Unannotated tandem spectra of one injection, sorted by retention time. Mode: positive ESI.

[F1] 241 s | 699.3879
89.0612,100.0
125.0616,24.9
133.0857,94.2
177.1128,42.5
217.1016,18.8
287.1540,24.7
349.1874,30.2
371.2013,18.8
375.2027,20.8
393.2131,60.8
419.2285,27.5
437.2384,49.2
481.2564,30.9
503.2776,16.5
525.2882,26.3
633.8414,19.4
644.0115,83.7
678.3558,16.5
688.3983,20.1
696.3636,97.9
696.8619,61.3
697.3666,62.7

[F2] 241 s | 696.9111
89.0607,46.8
131.0694,19.8
133.0858,100.0
177.1118,19.8
199.0974,13.5
221.1384,13.9
261.1272,10.2
287.1544,11.7
305.1578,17.3
331.1737,9.6
349.1792,17.3
375.2036,13.0
393.2099,17.4
437.2364,17.2
481.2653,21.8
481.7638,9.4
525.2717,10.7
569.3113,12.1
570.3172,10.8
652.3109,11.1
689.9009,9.6
695.3110,11.2

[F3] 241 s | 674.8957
87.0444,20.3
89.0611,79.5
133.0872,100.0
175.0980,9.4
177.1120,65.7
199.0969,9.5
201.1131,9.4
219.1228,8.8
239.1481,13.5
243.1212,10.0
283.1794,14.4
287.1500,12.0
305.1559,15.5
327.2065,13.1
349.1813,20.6
393.2118,16.8
437.2344,10.5
481.2573,13.5
551.3103,12.7
666.3757,22.0
666.8770,21.9
667.3772,9.1

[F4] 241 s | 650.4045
87.0464,11.3
89.0609,65.6
131.0700,13.7
133.0867,100.0
173.0808,9.3
177.1139,38.2
243.1257,12.0
261.1324,15.2
283.1459,11.3
283.1738,10.5
287.1462,17.5
327.1974,10.9
331.1767,11.1
349.1804,19.1
393.2125,18.6
394.2141,12.1
437.2367,13.9
481.2598,18.0
525.2794,15.6
644.3594,23.9
644.8595,11.9
647.3510,10.3

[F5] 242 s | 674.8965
87.0449,12.8
89.0608,54.7
133.0866,100.0
155.0720,10.0
175.1019,12.8
177.1142,41.2
199.0977,8.9
217.1071,9.6
219.1241,10.5
261.1352,13.9
283.1758,7.5
287.1500,9.6
305.1600,18.3
331.1748,9.8
349.1864,25.3
375.2050,10.1
393.2075,9.4
437.2390,17.1
481.2577,10.6
525.2866,14.5
666.3754,20.5
666.8779,14.2

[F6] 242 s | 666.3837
87.0440,14.6
89.0600,35.0
133.0861,100.0
134.0898,14.6
177.1133,36.5
178.1162,12.2
221.1407,12.4
243.1227,24.4
283.1767,11.9
287.1524,14.9
305.1571,18.8
349.1829,15.9
393.2083,15.7
437.2332,22.9
438.2376,12.1
463.2556,12.5
481.2698,23.5
482.2652,10.9
569.3181,12.6
622.0404,10.4
641.3215,9.9
663.3339,17.3

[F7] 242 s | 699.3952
87.0469,21.6
89.0599,91.3
133.0865,100.0
177.1133,98.3
178.1180,24.4
199.0971,15.6
221.1443,16.9
239.1475,25.7
283.1758,41.4
305.1578,32.5
327.2001,24.4
349.1821,14.5
371.2237,17.4
393.2169,23.1
437.2397,25.0
481.2592,26.8
503.2944,15.4
644.0141,31.2
688.3860,26.2
696.3658,47.0
696.8624,23.4
697.3749,55.4

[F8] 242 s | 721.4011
87.0455,4.1
89.0597,11.8
95.0478,4.0
131.0703,5.3
133.0855,19.3
177.1147,7.4
217.1037,6.5
221.1376,4.5
243.1237,4.3
287.1519,4.0
305.1582,4.6
349.1858,12.7
393.2117,5.8
419.2367,3.9
437.2366,5.8
481.2622,4.0
525.2943,4.9
710.3990,8.7
718.3770,15.0
718.8843,14.2
719.4000,12.3
721.3911,100.0

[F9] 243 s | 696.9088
89.0597,42.6
95.0506,8.3
133.0872,100.0
175.0956,7.2
177.1124,35.2
195.1224,8.4
199.0971,12.3
243.1242,9.9
261.1305,14.4
283.1423,8.1
305.1554,9.4
349.1835,10.5
371.2310,11.0
375.2075,10.2
393.2124,17.0
415.2554,10.7
437.2435,9.4
481.2592,12.9
525.2827,9.5
677.8885,7.7
688.3859,13.8
688.8875,18.2

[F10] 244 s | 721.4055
89.0610,78.3
133.0871,100.0
175.0969,15.1
177.1122,89.8
178.1163,22.8
213.1647,17.2
217.1047,14.7
221.1387,18.1
243.1247,29.9
265.1612,18.0
305.1539,37.1
327.2070,23.0
331.1742,29.9
349.1742,18.3
375.2004,23.0
481.2730,17.2
525.2842,28.8
710.3918,27.0
710.8958,17.2
718.3781,53.4
718.9045,38.8
719.4088,55.6

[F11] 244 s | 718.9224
89.0617,20.5
133.0856,100.0
134.0932,8.8
177.1122,40.5
178.1213,13.5
199.0958,14.0
221.1396,9.2
230.1247,9.0
283.1725,20.1
305.1562,8.8
331.1811,11.5
371.1992,10.0
371.2282,16.3
375.2080,27.3
393.2119,10.7
394.2040,9.0
437.2376,21.4
459.2795,9.5
569.3113,8.6
707.9312,8.7
710.3857,9.3
710.9037,13.1

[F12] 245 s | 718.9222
87.0468,9.3
89.0605,61.3
111.0428,7.1
133.0863,100.0
134.0904,11.7
177.1127,39.2
221.1382,10.0
261.1327,16.3
287.1501,8.7
305.1599,12.6
331.1768,7.3
349.1871,16.3
375.1987,13.7
393.2049,11.4
419.2252,8.9
437.2326,17.3
481.2667,18.2
525.3010,12.2
526.2924,8.0
569.3192,10.9
710.3967,23.6
710.9133,11.7

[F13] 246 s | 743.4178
87.0438,11.8
89.0601,61.6
133.0856,100.0
155.0734,14.0
177.1132,73.0
221.1402,11.7
261.1344,20.2
283.1735,14.7
305.1584,21.3
349.1890,11.5
393.2117,12.8
437.2376,19.0
463.2569,15.2
481.2607,20.7
525.3032,20.7
732.4138,21.1
732.9094,17.6
733.4102,14.2
740.3915,46.0
740.8926,32.9
741.4030,23.1
741.9030,14.6

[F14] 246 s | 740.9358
89.0603,69.0
133.0867,100.0
175.0966,21.3
177.1124,71.5
239.1463,15.7
283.1769,18.9
287.1451,30.2
305.1543,17.1
327.2036,19.3
349.1801,19.9
371.2299,15.6
375.2043,14.8
415.2484,14.2
416.7251,11.5
459.2489,15.6
481.2665,20.0
525.2848,19.9
569.3113,16.2
613.3459,11.3
730.4288,17.1
732.4169,29.3
732.9124,29.8

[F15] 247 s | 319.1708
80.0501,5.3
106.0662,28.1
107.0681,5.9
120.0825,11.0
124.0773,11.3
126.0924,5.9
130.0628,5.6
132.0825,6.2
134.0603,32.5
135.0673,10.4
136.0742,6.2
148.0762,100.0
149.0786,6.6
166.0860,72.0
167.0952,5.9
176.0700,15.8
194.0830,40.4

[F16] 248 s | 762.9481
87.0447,33.5
89.0608,93.2
111.0451,17.9
133.0862,100.0
134.0885,21.2
177.1122,51.9
199.0976,16.9
217.1055,21.9
219.1271,17.6
221.1403,20.4
305.1592,24.9
349.1874,30.2
371.2354,24.2
393.2064,29.0
460.2733,18.1
507.2896,19.7
551.3085,25.7
658.3582,18.6
743.9117,20.4
754.4072,27.5
754.9260,31.0
759.8727,19.1

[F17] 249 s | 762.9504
87.0449,27.6
89.0620,30.6
133.0863,100.0
177.1138,68.3
178.1166,15.5
219.1234,18.1
221.1337,18.1
239.1503,15.2
287.1447,18.8
305.1528,23.0
327.1971,15.2
331.1761,23.2
371.2279,12.9
375.2064,12.9
393.2119,20.3
481.2639,14.2
570.3188,16.8
644.0144,12.9
657.3679,13.2
751.9393,14.2
754.4180,21.6
754.9279,24.5

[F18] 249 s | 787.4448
89.0587,30.2
90.0657,13.3
133.0861,100.0
173.0763,13.1
177.1135,33.3
283.1460,12.7
283.1757,12.9
287.1454,20.8
349.1909,38.7
371.2271,11.5
569.3060,11.9
570.3135,13.7
776.4573,16.9
777.4334,14.5
784.4219,41.9
784.9216,49.0
785.4041,12.5
785.4601,22.6

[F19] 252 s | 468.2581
110.0728,3.5
180.0992,5.6
211.1225,6.2
225.1393,6.8
258.1121,4.4
271.1452,6.0
283.1529,3.2
285.1595,46.1
286.1624,6.9
343.1684,26.1
344.1735,100.0
345.1778,36.3
346.1776,8.5

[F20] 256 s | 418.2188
120.0812,5.8
174.0556,5.1
180.1027,8.2
226.0179,3.3
235.1191,5.8
243.0721,3.5
249.1388,18.0
279.1106,3.1
293.1273,3.2
294.1367,100.0
295.1393,27.6
296.9204,3.3
385.0950,5.3

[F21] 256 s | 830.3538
180.1015,27.8
211.0934,6.9
303.1708,100.0
304.1747,23.0
305.1727,6.8
528.1771,20.5
644.0143,7.4
645.0001,5.0

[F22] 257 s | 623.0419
269.9355,5.1
331.9522,7.3
351.9611,8.3
353.9592,4.5
393.9717,16.1
413.9773,9.5
415.9716,14.1
455.9875,19.3
457.9894,4.9
475.9927,17.9
477.9896,37.8
478.9933,5.1
540.0059,100.0
541.0085,9.9
558.0154,32.3

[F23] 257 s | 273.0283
191.0605,6.1
202.0783,35.1
203.0865,38.2
204.0904,9.7
237.0484,4.7
238.0547,100.0
239.0582,20.1
240.0501,24.7

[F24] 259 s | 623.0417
125.9915,4.2
269.9393,4.2
289.9436,5.8
331.9551,12.1
351.9615,7.2
373.9657,4.4
393.9703,18.6
413.9778,13.1
415.9715,10.9
455.9901,18.4
457.9818,5.4
475.9926,19.7
477.9899,31.3
478.9875,5.5
540.0065,100.0
541.0087,9.0
558.0162,35.7
559.0151,4.3

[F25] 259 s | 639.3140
217.1295,5.6
229.1530,5.1
345.1454,100.0
346.1447,17.1
470.2266,16.7
506.9739,4.8
602.0220,7.6
639.3052,8.3

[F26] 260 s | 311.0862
65.0394,4.1
67.0329,3.3
92.0505,54.7
93.0539,6.0
99.0537,3.8
108.0450,65.7
109.0464,5.9
124.0511,5.5
125.0598,4.6
126.0681,4.9
127.0496,7.9
141.0544,7.1
154.0616,17.1
155.0696,5.4
156.0116,20.6
156.0773,100.0
157.0802,6.0
173.0594,10.7
230.0855,3.4
240.0521,4.6
245.1041,5.1
311.0821,7.1

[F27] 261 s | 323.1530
123.0441,2.1
123.0830,2.5
155.0610,2.7
202.0771,15.5
203.0852,22.5
238.0545,100.0
239.0601,13.9
240.0511,27.8
241.0510,2.6
273.0242,3.9
275.0250,3.8

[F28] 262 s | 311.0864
92.0499,52.4
93.0529,6.3
95.0490,3.1
108.0450,59.8
110.0604,3.7
125.0566,6.0
126.0645,3.4
127.0518,3.8
139.0515,3.3
140.0501,3.3
141.0522,8.3
142.0592,3.3
154.0631,34.4
155.0684,4.3
156.0111,19.8
156.0771,100.0
157.0814,11.1
173.0582,14.7
218.0261,7.1
230.0823,4.6
238.0572,7.7
245.1036,8.1

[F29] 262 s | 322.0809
183.1114,2.2
202.0783,5.6
203.0859,17.4
204.0984,2.7
238.0545,100.0
239.0575,12.6
240.0509,33.2
241.0578,3.9
275.0231,2.2

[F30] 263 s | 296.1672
81.0559,5.1
96.0812,12.1
110.0601,27.5
123.0434,5.5
124.0762,100.0
125.0836,43.4
136.0743,8.1
155.0616,5.8
164.0710,13.6
165.0738,7.2
180.1044,8.2
212.1321,8.2
237.0723,4.4
237.1070,5.4
270.1415,13.2
283.1440,4.7
284.1545,7.2
285.1588,32.7

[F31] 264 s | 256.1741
141.0710,2.6
151.0549,2.0
152.0624,48.5
153.0657,5.7
165.0708,48.0
166.0773,27.2
167.0857,100.0
168.0891,8.7

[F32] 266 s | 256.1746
128.0646,2.4
141.0694,2.3
151.0531,2.0
152.0628,63.5
153.0664,4.7
165.0708,55.1
166.0772,22.0
167.0857,100.0
168.0896,11.3

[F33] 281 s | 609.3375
123.0424,3.2
124.0768,10.2
180.1023,100.0
181.1046,7.3
182.0800,2.9
277.1398,2.7
303.1707,64.4
304.1757,10.7
305.1818,2.8
317.1553,5.2
347.1612,4.2
357.1784,4.5
358.1825,3.2
484.2448,9.8
485.2430,2.9

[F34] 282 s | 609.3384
122.0606,2.3
124.0776,6.0
138.0897,3.3
164.0701,2.0
179.1003,2.1
180.1025,100.0
181.1073,9.4
182.0805,4.4
287.1363,3.6
290.1015,2.0
301.1548,11.0
302.1579,3.9
303.1700,44.1
304.1740,13.5
347.1576,3.5
484.2432,9.4
485.2462,2.9

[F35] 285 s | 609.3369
80.0552,6.3
87.0462,4.9
89.0602,34.4
102.0673,9.2
124.0817,40.5
133.0862,45.2
144.0779,6.2
155.0989,4.8
166.0923,7.4
177.1136,16.9
180.1037,100.0
181.1059,19.5
182.0833,5.2
188.1031,6.1
191.0429,4.9
221.1395,4.7
232.1295,7.3
301.1552,6.2
303.1716,37.8
304.1736,13.5
481.2643,5.5
484.2361,8.1

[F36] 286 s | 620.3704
89.0587,2.8
102.0678,3.6
124.0798,3.0
125.9911,2.7
133.0862,5.3
289.9437,3.5
290.9270,5.3
331.9547,7.8
351.9639,3.5
353.9592,2.8
393.9710,15.6
413.9768,10.9
415.9730,11.1
455.9876,15.0
457.9811,4.6
475.9960,14.4
477.9883,31.7
478.9903,4.7
540.0051,100.0
541.0079,12.2
558.0181,29.3
559.0153,3.8

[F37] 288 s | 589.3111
133.0878,5.0
299.1379,7.2
331.1693,5.5
343.1618,11.8
346.1918,10.3
348.2067,32.4
349.2067,10.4
392.1972,18.6
405.2028,5.0
406.2112,11.2
407.2215,7.5
421.2366,17.6
422.2451,8.3
447.2178,10.9
448.2188,6.2
450.1985,7.8
462.2048,5.9
464.2181,100.0
465.2247,92.6
466.2292,47.4
467.2373,11.4
468.2411,5.6

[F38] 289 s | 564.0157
89.0603,89.2
102.0678,88.3
117.0907,9.4
124.0812,59.7
133.0863,100.0
134.0896,8.4
144.0779,12.6
146.0955,34.1
149.0875,9.5
155.1004,13.7
164.0942,8.0
166.0920,31.4
168.1091,20.7
175.0935,9.5
177.1116,65.4
188.1034,16.4
190.1183,8.7
210.1139,9.2
221.1378,23.3
232.1284,7.7
393.1972,7.9
481.2718,8.7

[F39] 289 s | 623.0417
269.9370,4.2
289.9427,5.2
331.9539,7.3
351.9636,5.7
393.9725,14.0
395.9648,4.5
413.9769,12.7
415.9743,12.5
455.9883,17.9
457.9807,4.9
475.9940,16.6
477.9901,31.9
478.9865,3.9
540.0059,100.0
541.0077,8.7
558.0158,33.2

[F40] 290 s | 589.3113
73.0284,3.8
102.0675,6.0
124.0806,5.2
133.0860,12.7
299.1376,4.7
333.1818,6.5
346.1936,7.3
348.2075,24.5
349.2077,6.3
392.1975,15.9
393.2062,4.5
405.2016,7.6
406.2134,16.2
407.2146,5.2
421.2380,20.2
422.2360,8.0
447.2152,7.4
464.2171,100.0
465.2238,82.2
466.2312,34.9
467.2356,10.3
589.3027,28.6

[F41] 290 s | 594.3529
80.0582,11.3
89.0608,61.8
102.0678,59.4
124.0823,61.3
131.0694,9.4
133.0870,100.0
144.0776,34.6
146.0933,25.5
155.0999,27.7
166.0907,31.1
168.1049,14.6
177.1133,66.7
188.1041,26.5
190.1185,11.8
210.1152,13.5
221.1380,29.5
393.2080,11.5
465.2210,12.1
466.2283,33.4
467.2311,35.9
591.3102,58.8
592.3157,9.9

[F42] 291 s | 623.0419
133.0859,5.1
144.0774,3.7
287.9438,3.8
289.9446,6.6
331.9547,8.8
351.9571,7.5
353.9576,4.7
393.9699,15.8
413.9771,15.5
415.9738,9.4
455.9887,15.0
457.9840,4.8
475.9925,22.0
477.9896,36.1
540.0066,100.0
541.0085,9.8
558.0161,29.5
559.0210,5.0

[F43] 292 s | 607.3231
73.0296,13.1
87.0455,13.7
89.0603,46.9
102.0684,46.7
124.0820,48.3
131.0716,15.3
133.0868,100.0
144.0771,15.4
146.0940,45.4
166.0907,15.2
177.1133,61.7
188.1026,17.1
190.1180,12.7
199.1269,15.3
210.1163,11.9
221.1365,25.6
254.1439,12.7
303.1735,36.0
480.2172,40.2
481.2226,26.5
587.2849,27.1
588.2958,15.8

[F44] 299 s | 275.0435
91.0549,2.4
122.9999,14.3
124.0074,5.0
124.9971,4.2
128.0622,7.5
129.0701,10.5
158.9767,100.0
159.9804,7.1
160.9739,52.2
162.0242,2.5
205.1014,2.4

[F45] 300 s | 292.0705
91.0548,2.3
122.9999,4.1
124.0082,2.0
128.0624,6.4
129.0705,18.8
158.9767,100.0
159.9799,6.5
160.9739,56.5
161.9777,2.4

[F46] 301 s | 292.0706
91.0559,2.5
123.0003,5.3
128.0624,4.6
129.0707,17.6
130.0738,2.2
158.9767,100.0
159.9807,6.7
160.9739,54.2
162.9705,2.6
205.1024,2.3

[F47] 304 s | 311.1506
91.0538,2.2
124.9994,5.2
127.0132,2.0
128.0623,7.2
129.0696,23.0
130.0747,13.8
155.0611,3.8
160.9733,94.6
161.9771,54.0
162.9712,100.0
163.9750,11.4
278.0383,2.2

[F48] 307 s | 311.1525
109.0662,4.6
124.0121,3.7
129.0676,20.3
130.0718,12.0
136.9545,3.7
160.9743,86.0
161.9771,54.9
162.0215,4.2
162.9708,100.0
163.9746,9.3
237.1105,4.1

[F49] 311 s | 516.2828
123.0431,6.4
139.0134,5.2
162.1133,100.0
163.1158,15.7
311.1458,7.9
313.1567,17.1
357.1331,6.1
379.0331,6.2
457.2037,13.1

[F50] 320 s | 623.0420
289.9436,5.1
331.9543,6.9
351.9613,6.4
393.9711,21.6
395.9683,4.6
413.9789,12.6
415.9713,10.9
455.9879,18.4
457.9854,4.2
475.9938,24.1
477.9898,36.2
478.9896,4.1
540.0054,100.0
541.0048,11.3
558.0168,30.1

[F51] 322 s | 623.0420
290.9281,4.1
329.9584,3.6
331.9557,8.2
351.9596,7.7
353.9549,4.8
393.9732,18.3
395.9667,4.5
413.9771,10.6
415.9723,14.4
455.9886,18.5
457.9822,6.6
475.9944,16.1
477.9905,34.7
478.9897,4.8
540.0071,100.0
541.0107,9.4
558.0181,32.6

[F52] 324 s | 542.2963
80.9485,6.1
113.0596,5.0
123.0409,4.1
162.1127,100.0
163.1155,11.0
197.0826,4.7
279.1515,4.1
339.1660,5.6
353.1868,3.9
381.1832,14.2

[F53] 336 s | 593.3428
124.0765,11.7
180.1021,100.0
181.1054,11.7
303.1703,53.6
304.1740,11.5
305.1748,2.1
343.1659,17.0
344.1727,13.9
468.2495,6.8
469.2464,4.6

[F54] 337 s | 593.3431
124.0764,6.0
180.1024,100.0
181.1053,13.4
303.1710,49.9
304.1747,12.3
343.1652,13.5
344.1726,11.7
468.2496,10.3
469.2536,2.6

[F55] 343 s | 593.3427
124.0766,7.8
180.1024,100.0
181.1063,10.9
303.1709,55.6
304.1741,13.2
343.1669,11.4
344.1727,8.8
468.2503,8.9
469.2547,2.7

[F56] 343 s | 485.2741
123.0410,7.1
135.1186,6.1
137.0562,4.5
162.1120,100.0
163.1161,17.9
324.1630,4.2
426.1903,11.5
427.3075,4.2

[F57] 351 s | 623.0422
125.9927,4.8
331.9548,8.3
373.9648,6.3
393.9713,18.5
413.9772,8.4
415.9695,11.6
455.9893,15.7
457.9826,6.6
475.9956,16.9
477.9900,34.0
540.0063,100.0
541.0051,12.4
558.0165,31.9
559.0172,4.8

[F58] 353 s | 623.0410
289.9421,5.8
331.9543,8.8
353.9547,6.2
393.9694,14.9
413.9762,10.2
415.9734,12.7
455.9917,13.6
457.9881,5.1
475.9941,21.7
477.9904,32.3
478.9883,4.3
540.0060,100.0
541.0099,7.8
558.0168,30.0

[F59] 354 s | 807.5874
261.0685,5.0
309.2158,5.1
413.2607,15.9
414.2667,5.6
415.2795,100.0
416.2815,24.5
805.3992,6.0

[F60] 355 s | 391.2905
95.0865,16.5
105.0699,23.7
107.0869,31.4
109.1019,21.6
119.0857,25.7
121.1013,15.0
131.0860,18.2
133.1017,20.1
145.1019,100.0
146.1050,20.6
147.1167,29.9
149.1325,38.2
159.1172,29.7
161.1340,16.0
199.1489,37.0
201.1643,28.2
213.1642,33.6
215.1793,27.8
309.2583,90.9
310.2619,27.2
337.2556,20.3
355.2637,37.8

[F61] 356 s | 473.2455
80.9494,4.9
82.9442,7.0
143.0687,5.0
161.1301,5.4
197.0818,4.7
411.2156,6.6
413.2639,23.6
414.2683,4.4
429.2311,6.2
435.2513,100.0
436.2540,20.9
437.2650,11.7
447.2393,13.3
465.2715,6.7

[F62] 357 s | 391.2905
93.0704,18.8
95.0860,19.0
105.0703,20.9
107.0863,27.4
109.1019,19.3
119.0861,30.1
121.1019,17.1
131.0859,16.4
133.1016,26.7
145.1020,100.0
146.1058,18.5
147.1174,28.6
149.1332,29.9
159.1175,27.7
161.1328,17.3
199.1492,41.0
201.1636,26.5
213.1646,29.3
215.1802,27.4
227.1799,18.1
309.2591,70.5
355.2643,26.7

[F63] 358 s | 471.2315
80.9491,6.1
395.2278,5.3
413.2664,14.5
429.2317,9.3
435.2475,100.0
436.2506,11.3
437.2557,6.4

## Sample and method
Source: Homo sapiens
Mass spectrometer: maXis
Material: feces
Clinical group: Crohn's disease
Data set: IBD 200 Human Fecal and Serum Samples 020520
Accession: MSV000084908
